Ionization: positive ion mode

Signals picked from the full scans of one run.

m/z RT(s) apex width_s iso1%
448.090 285 1.4e1 3 -
112.955 286 1.6e1 3 -
578.161 287 1.9e1 6 -
110.021 288 1.3e1 12 -
577.151 289 4.8e1 11 -
141.962 290 4.1e1 2 -
112.016 290 2.2e1 7 -
110.017 290 2.0e1 4 -
854.142 291 6.4e1 2 84
334.994 291 1.9e1 4 -
816.218 291 1.6e1 3 -
679.105 291 3.5e1 2 -
165.056 291 3.4e1 3 -
195.069 291 2.5e1 2 -
828.155 292 2.0e1 5 -
849.203 292 1.2e1 3 -
1595.342 292 3.0e1 3 -
1541.421 292 2.8e1 3 -
813.647 292 1.3e1 4 -
177.057 293 7.4e1 6 -
413.060 293 2.8e1 3 -
772.499 293 2.4e1 3 -
810.143 293 1.3e1 5 -
648.072 293 2.9e1 4 -
798.143 293 1.9e1 5 -
414.068 293 1.7e1 4 -
509.129 295 6.7e1 3 -
851.265 296 2.0e1 3 -
207.065 297 6.6e1 4 -
595.161 297 4.8e1 6 34
717.208 297 4.1e1 3 -
789.156 297 1.7e1 4 -
158.008 297 1.2e1 3 -
410.212 297 1.2e1 4 -
130.968 297 6.0e1 58 -
100.508 297 1.3e1 6 -
567.167 298 4.1e1 5 -
355.118 298 3.7e1 3 -
182.191 298 6.6e1 3 -
495.137 298 2.7e1 5 -
